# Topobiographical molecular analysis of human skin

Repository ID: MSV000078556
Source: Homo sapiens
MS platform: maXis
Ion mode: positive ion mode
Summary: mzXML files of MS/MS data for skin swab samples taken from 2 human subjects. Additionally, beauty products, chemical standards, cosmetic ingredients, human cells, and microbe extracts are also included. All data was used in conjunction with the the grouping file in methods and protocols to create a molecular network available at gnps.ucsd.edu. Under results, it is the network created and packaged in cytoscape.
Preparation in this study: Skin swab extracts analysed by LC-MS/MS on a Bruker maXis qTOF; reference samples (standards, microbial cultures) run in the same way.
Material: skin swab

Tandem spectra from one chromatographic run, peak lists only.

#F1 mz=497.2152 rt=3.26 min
98.0512 / 4; 125.0586 / 8; 136.0149 / 4; 151.0391 / 100; 152.0410 / 16; 153.0528 / 10;
154.0606 / 5; 169.0488 / 30; 170.0538 / 6; 179.0684 / 4; 185.0810 / 45; 186.0840 / 8;
211.0559 / 6; 217.1172 / 4; 233.0782 / 4; 238.9606 / 4; 247.0813 / 5; 270.0509 / 4;
275.0897 / 7; 289.1371 / 5; 295.0806 / 20; 296.0866 / 8; 313.0920 / 34; 314.0969 / 8;
337.1061 / 11; 338.1117 / 5; 383.0941 / 4; 495.2889 / 5

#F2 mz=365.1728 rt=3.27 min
123.1249 / 64; 126.1080 / 59; 136.0126 / 62; 137.0716 / 64; 173.1319 / 62; 185.1105 / 97;
193.0857 / 62; 193.1631 / 67; 195.0968 / 72; 213.0755 / 64; 223.1317 / 59; 230.0669 / 59;
241.2497 / 95; 257.0722 / 64; 261.1465 / 59; 264.1078 / 59; 273.1829 / 59; 292.1996 / 87;
293.1146 / 64; 307.1958 / 69; 309.1683 / 100; 317.0488 / 59; 328.2234 / 69; 329.2184 / 62;
349.2237 / 92; 354.6944 / 59; 362.7002 / 69; 363.1775 / 85

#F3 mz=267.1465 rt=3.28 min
105.0368 / 31; 109.0626 / 25; 124.0821 / 48; 131.0932 / 24; 138.9852 / 33; 149.0581 / 25;
157.1267 / 27; 163.1095 / 24; 171.1181 / 25; 173.0587 / 30; 177.0944 / 24; 181.0428 / 25;
183.1044 / 25; 191.1116 / 30; 200.1082 / 25; 209.1142 / 27; 211.0603 / 30; 221.1506 / 26;
223.1114 / 26; 227.0370 / 29; 228.0357 / 26; 229.0457 / 29; 242.0472 / 27; 245.0398 / 33;
246.0542 / 32; 247.1408 / 25; 249.1437 / 41; 265.1421 / 100

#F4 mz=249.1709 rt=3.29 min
97.1006 / 65; 109.1046 / 50; 123.0793 / 63; 143.0367 / 53; 147.1151 / 48; 153.1248 / 48;
171.1207 / 48; 173.0822 / 70; 175.1184 / 63; 176.0297 / 60; 176.9753 / 55; 177.1050 / 50;
182.0448 / 55; 182.0797 / 50; 201.0374 / 50; 204.1125 / 53; 205.0236 / 55; 205.1314 / 53;
226.0912 / 58; 229.1360 / 48; 230.0760 / 65; 232.0703 / 45; 234.1533 / 65; 239.1482 / 53;
247.0876 / 68; 247.1296 / 100; 247.1814 / 50

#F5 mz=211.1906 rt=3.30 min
91.0554 / 6; 95.0504 / 6; 95.0865 / 8; 97.0595 / 7; 105.0323 / 61; 107.0865 / 21;
109.0631 / 12; 109.0999 / 6; 119.0874 / 11; 125.0961 / 13; 133.0997 / 7; 135.1183 / 13;
137.0954 / 9; 139.1111 / 7; 141.1270 / 6; 149.0602 / 100; 151.0646 / 7; 159.0668 / 7;
163.1077 / 10; 175.1111 / 9; 175.1478 / 10; 181.0375 / 7; 191.1053 / 22; 192.0842 / 8;
193.1217 / 8; 193.1580 / 12; 200.1082 / 7; 201.0854 / 7

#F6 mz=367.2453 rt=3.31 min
125.1031 / 6; 155.0674 / 7; 156.0370 / 6; 167.0707 / 9; 175.0734 / 6; 192.0897 / 6;
197.0820 / 6; 214.1102 / 6; 219.0818 / 10; 235.1372 / 11; 243.0961 / 7; 251.1248 / 33;
253.0649 / 6; 274.1197 / 6; 291.1583 / 15; 303.0698 / 6; 309.1655 / 25; 310.1663 / 6;
317.1694 / 6; 317.1942 / 6; 321.0231 / 6; 331.1902 / 11; 333.2083 / 9; 341.1411 / 8;
349.2033 / 8; 365.1364 / 100; 365.1915 / 34; 365.2276 / 9

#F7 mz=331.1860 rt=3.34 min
105.0348 / 18; 125.0977 / 5; 137.0604 / 9; 149.0591 / 100; 150.0594 / 8; 151.0745 / 19;
152.0788 / 5; 153.0903 / 11; 167.0681 / 10; 167.1076 / 7; 189.0905 / 12; 195.1003 / 5;
207.1024 / 5; 213.1113 / 13; 214.1171 / 5; 221.1169 / 5; 235.0798 / 5; 253.1220 / 7;
255.0950 / 7; 277.1788 / 24; 278.1776 / 6; 279.1886 / 5; 281.1147 / 11; 281.1709 / 5;
285.1106 / 8; 287.1285 / 18; 295.1919 / 6; 331.1841 / 6

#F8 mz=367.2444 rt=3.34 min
105.0672 / 11; 135.0801 / 7; 140.9658 / 5; 152.0882 / 5; 154.1006 / 5; 169.1210 / 5;
171.1153 / 6; 181.0480 / 5; 227.1985 / 5; 237.0739 / 6; 244.0867 / 6; 251.1243 / 20;
252.1339 / 13; 263.0681 / 5; 271.1234 / 5; 276.0632 / 5; 277.0750 / 5; 286.1135 / 8;
293.0735 / 6; 293.1241 / 9; 309.1646 / 13; 337.1209 / 7; 339.3679 / 7; 364.0530 / 7;
364.8882 / 6; 365.1359 / 100; 365.1964 / 32; 365.3593 / 5

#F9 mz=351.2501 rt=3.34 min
103.0592 / 41; 135.0772 / 41; 163.0737 / 43; 193.0828 / 45; 204.0423 / 51; 211.1410 / 47;
215.0623 / 53; 219.0579 / 41; 221.1157 / 49; 225.1263 / 53; 229.1146 / 65; 240.1575 / 41;
242.0037 / 51; 243.1712 / 43; 253.9858 / 41; 257.1071 / 49; 257.1613 / 47; 261.1367 / 49;
272.0016 / 41; 277.0916 / 47; 293.1360 / 65; 305.0734 / 51; 315.1996 / 43; 332.2266 / 65;
333.2929 / 43; 335.1949 / 41; 349.1601 / 100; 349.1960 / 71

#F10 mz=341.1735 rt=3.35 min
89.0215 / 9; 103.0532 / 10; 105.0331 / 56; 111.0817 / 12; 119.0163 / 10; 121.0684 / 9;
121.1023 / 9; 146.0750 / 9; 163.0747 / 100; 164.0887 / 9; 199.0938 / 18; 201.0851 / 12;
203.0847 / 15; 220.1422 / 13; 221.1228 / 9; 233.0530 / 11; 246.0851 / 11; 247.0811 / 10;
250.0969 / 15; 289.1585 / 9; 290.1110 / 11; 303.0798 / 11; 303.1525 / 9; 307.1870 / 16;
311.1258 / 10; 323.1305 / 10; 325.2079 / 12; 339.1804 / 12

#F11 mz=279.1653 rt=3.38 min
91.9397 / 8; 105.0672 / 10; 111.0838 / 9; 115.0533 / 8; 119.0683 / 8; 129.0341 / 14;
136.0495 / 10; 139.1116 / 9; 147.0798 / 9; 149.0991 / 8; 161.9963 / 8; 169.1598 / 8;
173.0506 / 8; 173.0794 / 9; 176.0743 / 8; 177.0650 / 9; 187.1039 / 9; 237.0919 / 9;
237.1232 / 10; 245.1463 / 8; 247.0873 / 8; 249.0696 / 8; 249.0916 / 9; 255.1119 / 9;
261.1453 / 8; 263.1261 / 11; 275.0696 / 8; 277.1049 / 100

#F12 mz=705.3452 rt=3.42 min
137.0598 / 7; 140.0474 / 7; 144.0872 / 4; 153.0548 / 10; 155.0688 / 6; 163.0752 / 4;
170.0921 / 4; 181.0500 / 100; 182.0512 / 19; 189.0892 / 3; 199.0592 / 7; 219.0996 / 6;
265.1506 / 3; 289.1857 / 3; 325.0901 / 9; 327.1565 / 15; 328.1662 / 5; 343.1006 / 45;
344.1039 / 16; 365.1349 / 6; 366.1393 / 8; 390.2213 / 4; 391.1729 / 4; 404.2414 / 4;
432.2711 / 4; 435.7506 / 4; 518.0615 / 4; 602.1490 / 4

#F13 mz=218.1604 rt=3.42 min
83.9518 / 2; 101.0599 / 4; 105.0734 / 2; 111.0441 / 20; 116.0589 / 2; 121.0307 / 4;
128.0648 / 2; 129.0548 / 18; 130.0548 / 3; 134.0647 / 2; 135.8502 / 2; 142.9391 / 2;
147.0451 / 3; 147.0640 / 6; 154.0858 / 3; 155.1065 / 2; 159.0315 / 2; 159.0641 / 2;
160.9883 / 2; 165.0909 / 2; 175.0706 / 4; 176.1060 / 3; 183.1011 / 13; 193.0386 / 3;
199.1472 / 3; 201.1120 / 100; 202.0619 / 2; 202.1161 / 13

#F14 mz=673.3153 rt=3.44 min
110.0353 / 4; 137.0595 / 3; 140.0474 / 5; 151.0396 / 12; 153.0531 / 5; 155.0742 / 3;
169.0485 / 6; 181.0493 / 100; 182.0514 / 11; 189.0875 / 3; 194.1065 / 4; 199.0609 / 14;
200.0627 / 4; 263.1534 / 3; 313.0897 / 11; 325.0890 / 7; 327.1527 / 4; 331.1555 / 11;
333.1674 / 5; 343.1040 / 25; 344.1061 / 7; 369.1766 / 4; 397.1744 / 3; 421.1716 / 4;
422.1690 / 4; 439.1870 / 3; 511.2006 / 5; 637.2219 / 3

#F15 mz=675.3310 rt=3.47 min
125.0582 / 9; 131.0807 / 11; 133.0654 / 6; 137.0598 / 16; 149.0594 / 11; 151.0392 / 100;
152.0425 / 14; 163.0742 / 8; 169.0491 / 17; 170.0549 / 6; 179.1055 / 6; 181.0484 / 12;
187.0777 / 6; 267.1571 / 6; 313.0923 / 86; 314.0936 / 26; 315.1982 / 6; 316.1029 / 7;
327.1579 / 15; 331.1466 / 8; 335.1822 / 7; 337.1076 / 13; 343.1042 / 6; 365.1324 / 19;
415.2502 / 9; 433.1608 / 7; 453.1810 / 7; 457.1756 / 7

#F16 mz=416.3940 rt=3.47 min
98.0967 / 90; 99.0450 / 56; 118.0747 / 64; 119.0511 / 62; 128.9596 / 62; 129.0703 / 62;
133.0972 / 69; 137.0613 / 85; 149.0628 / 67; 175.1522 / 59; 181.0454 / 64; 185.0509 / 62;
189.0455 / 69; 193.0884 / 67; 209.1160 / 77; 213.1219 / 77; 225.0996 / 59; 245.1535 / 82;
273.1277 / 59; 297.1451 / 64; 343.2765 / 59; 345.0508 / 59; 347.2148 / 74; 358.1026 / 59;
371.2357 / 62; 379.2529 / 100; 381.2209 / 69; 395.1149 / 64

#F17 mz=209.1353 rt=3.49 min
95.0471 / 6; 95.0619 / 5; 95.0852 / 5; 99.0420 / 5; 105.0332 / 47; 107.0846 / 5;
109.0648 / 5; 121.0615 / 5; 121.0986 / 8; 123.0807 / 5; 128.0827 / 5; 133.0995 / 5;
137.0975 / 10; 148.0474 / 6; 149.0594 / 100; 149.0968 / 8; 150.0621 / 6; 151.1121 / 5;
153.0932 / 12; 154.0809 / 6; 159.0867 / 5; 165.1324 / 5; 187.0796 / 5; 191.1512 / 6;
193.0441 / 5; 193.1187 / 5; 196.1367 / 5; 207.0648 / 5

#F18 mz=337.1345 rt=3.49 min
107.0185 / 12; 107.0494 / 13; 123.0454 / 13; 127.0477 / 12; 131.8751 / 13; 143.0652 / 13;
145.0172 / 23; 152.0722 / 18; 164.1317 / 15; 165.0884 / 13; 166.0862 / 13; 175.0916 / 14;
176.9699 / 13; 181.1229 / 12; 187.1122 / 15; 204.0935 / 14; 211.0602 / 15; 232.1282 / 12;
234.0710 / 14; 235.0973 / 13; 235.1644 / 12; 248.1199 / 12; 249.1357 / 19; 266.1765 / 12;
290.0959 / 15; 311.1147 / 13; 312.0764 / 12; 335.1805 / 100

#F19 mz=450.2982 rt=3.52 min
157.0907 / 44; 163.0763 / 42; 183.0682 / 53; 183.1004 / 44; 232.1251 / 46; 233.1168 / 53;
239.1664 / 46; 245.1005 / 44; 249.1429 / 81; 253.1437 / 68; 270.1063 / 44; 277.1401 / 42;
282.1787 / 42; 297.1416 / 49; 299.0641 / 54; 321.1787 / 47; 331.2235 / 53; 337.1628 / 64;
365.1845 / 42; 368.1657 / 46; 377.1239 / 44; 386.1354 / 49; 414.2973 / 44; 417.2123 / 100;
433.2466 / 76; 435.2724 / 56; 443.1950 / 42; 447.2772 / 44

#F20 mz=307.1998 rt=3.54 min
107.0485 / 100; 108.0518 / 9; 109.1020 / 10; 115.0799 / 9; 119.0821 / 16; 121.1035 / 9;
131.0484 / 67; 132.0498 / 13; 133.0628 / 26; 134.1039 / 15; 135.0804 / 14; 147.0780 / 14;
147.1175 / 11; 158.8611 / 10; 159.0788 / 13; 171.1024 / 14; 173.0966 / 37; 187.1113 / 26;
189.1252 / 19; 196.1451 / 9; 205.1231 / 12; 213.1272 / 47; 214.1304 / 13; 215.1399 / 10;
233.1563 / 10; 273.1841 / 11; 289.1790 / 14; 291.1921 / 15

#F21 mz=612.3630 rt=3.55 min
97.0284 / 13; 107.0504 / 81; 108.0495 / 15; 131.0498 / 13; 133.0497 / 17; 145.0516 / 12;
150.0770 / 17; 163.0637 / 15; 173.0586 / 13; 239.0945 / 17; 240.0930 / 13; 259.0786 / 12;
267.1557 / 25; 283.1686 / 100; 284.1727 / 57; 295.1022 / 30; 301.1772 / 21; 302.1806 / 17;
307.1689 / 77; 308.1711 / 38; 325.1792 / 24; 337.1121 / 15; 343.1965 / 19; 349.1816 / 33;
361.1766 / 27; 362.1833 / 24; 409.2018 / 20; 464.2344 / 12

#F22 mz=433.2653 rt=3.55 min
107.0487 / 51; 121.0651 / 8; 131.0486 / 35; 133.0641 / 9; 144.0570 / 7; 147.0807 / 9;
157.0642 / 11; 173.0651 / 9; 173.0964 / 9; 185.0575 / 8; 186.1019 / 6; 187.1102 / 30;
189.1242 / 11; 213.1253 / 7; 223.0927 / 10; 233.0836 / 9; 245.1425 / 9; 283.1676 / 7;
305.1582 / 6; 307.1693 / 100; 308.1727 / 26; 319.1707 / 9; 349.1789 / 21; 350.1791 / 13;
351.1859 / 8; 361.1788 / 38; 362.1817 / 15; 379.1870 / 14

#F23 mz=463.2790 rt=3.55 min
93.0680 / 11; 107.0493 / 100; 131.0499 / 34; 144.0557 / 19; 145.0599 / 20; 173.0582 / 14;
185.0969 / 15; 187.1106 / 16; 189.1275 / 16; 226.1091 / 10; 229.1268 / 10; 233.0815 / 13;
237.0989 / 10; 283.1655 / 40; 307.1690 / 81; 308.1711 / 24; 308.2247 / 10; 309.1715 / 13;
319.1665 / 14; 331.1621 / 20; 347.1627 / 13; 349.1794 / 74; 350.1839 / 25; 373.1824 / 27;
391.1866 / 23; 409.2017 / 25; 410.2097 / 19; 461.2128 / 12

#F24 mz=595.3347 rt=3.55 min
107.0483 / 41; 115.0411 / 11; 131.0481 / 13; 133.0494 / 17; 149.0592 / 7; 159.0809 / 7;
187.1094 / 14; 239.0907 / 12; 283.1680 / 35; 284.1677 / 11; 295.1024 / 14; 307.1677 / 100;
308.1739 / 29; 310.1742 / 7; 325.1826 / 7; 331.1695 / 14; 337.1072 / 11; 349.1763 / 32;
350.1791 / 8; 361.1748 / 19; 367.1860 / 7; 379.1911 / 9; 397.2002 / 7; 409.1977 / 14;
434.2357 / 8; 463.2710 / 7; 593.3292 / 8; 595.3379 / 14

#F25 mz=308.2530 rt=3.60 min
94.0654 / 23; 105.0704 / 23; 111.0127 / 26; 117.0033 / 23; 122.0605 / 100; 123.0672 / 56;
136.0736 / 40; 137.0813 / 24; 141.0580 / 23; 149.0653 / 23; 151.0455 / 31; 159.0859 / 22;
183.0952 / 53; 192.1418 / 42; 199.1137 / 24; 219.1553 / 23; 232.1374 / 23; 243.1156 / 23;
243.1718 / 23; 247.0782 / 40; 249.1296 / 29; 263.1296 / 25; 266.0858 / 30; 273.1837 / 25;
276.0965 / 23; 290.2183 / 44; 291.1963 / 40; 293.2086 / 40

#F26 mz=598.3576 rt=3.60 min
98.0926 / 9; 105.0673 / 11; 125.0001 / 19; 129.1065 / 9; 137.0627 / 9; 143.0979 / 8;
166.0607 / 14; 177.0943 / 8; 184.0745 / 100; 234.0786 / 8; 248.1138 / 8; 263.1780 / 8;
291.0689 / 8; 341.1396 / 11; 359.1396 / 9; 365.0708 / 8; 374.1762 / 8; 386.6867 / 8;
403.1270 / 8; 417.1539 / 9; 438.3904 / 9; 447.0210 / 8; 494.2873 / 8; 523.3111 / 10;
529.1768 / 8; 581.5438 / 9; 595.3503 / 15; 596.3588 / 17

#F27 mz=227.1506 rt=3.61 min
93.0722 / 8; 95.0849 / 15; 105.0322 / 11; 107.0495 / 6; 107.0869 / 16; 109.1051 / 11;
116.0311 / 8; 119.0852 / 8; 120.0926 / 6; 121.1048 / 10; 123.1139 / 6; 125.0599 / 6;
130.1252 / 7; 135.1166 / 42; 136.1198 / 14; 145.1010 / 13; 149.0605 / 32; 163.1115 / 100;
164.1164 / 14; 172.0348 / 6; 178.0243 / 6; 181.1237 / 45; 182.1245 / 19; 191.1384 / 9;
209.1162 / 90; 209.1567 / 10; 210.1196 / 17; 225.1113 / 7

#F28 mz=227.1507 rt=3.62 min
91.0547 / 8; 105.0300 / 8; 107.0464 / 7; 107.0857 / 14; 109.1033 / 9; 115.0527 / 10;
119.0847 / 6; 121.1008 / 11; 123.0793 / 7; 127.0755 / 9; 135.1172 / 38; 136.1203 / 10;
139.0711 / 8; 145.0984 / 15; 149.0605 / 16; 163.1117 / 100; 164.1152 / 15; 165.0475 / 7;
181.1242 / 26; 182.1266 / 11; 191.1412 / 7; 194.0558 / 15; 196.1256 / 6; 207.1440 / 7;
209.1185 / 58; 209.1520 / 17; 210.1202 / 16; 218.1085 / 7

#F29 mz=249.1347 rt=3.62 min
102.8737 / 83; 107.0497 / 83; 147.1199 / 87; 149.0895 / 63; 160.9958 / 63; 161.0362 / 67;
161.0993 / 63; 161.1296 / 73; 165.0909 / 80; 166.0786 / 100; 167.9827 / 70; 185.0347 / 70;
189.0127 / 73; 191.1042 / 70; 195.0939 / 63; 196.0476 / 70; 197.0484 / 73; 198.0237 / 90;
203.0637 / 77; 204.0708 / 73; 218.0704 / 63; 219.0875 / 67; 219.1110 / 70; 228.1647 / 77;
233.0652 / 83; 234.1606 / 63; 243.0907 / 63; 247.0718 / 83

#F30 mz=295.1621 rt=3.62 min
105.0703 / 11; 107.0468 / 14; 127.1125 / 10; 133.0640 / 25; 153.0664 / 8; 154.0717 / 9;
165.0716 / 11; 166.0721 / 9; 189.0724 / 9; 190.0773 / 9; 191.0850 / 7; 199.0731 / 9;
206.0678 / 8; 211.0742 / 36; 212.0726 / 7; 219.0754 / 14; 220.0833 / 7; 227.0847 / 10;
237.0921 / 36; 241.0868 / 9; 253.0847 / 29; 254.0864 / 9; 259.1037 / 8; 275.1992 / 7;
277.1216 / 100; 278.1227 / 18; 279.1289 / 9; 279.1931 / 11
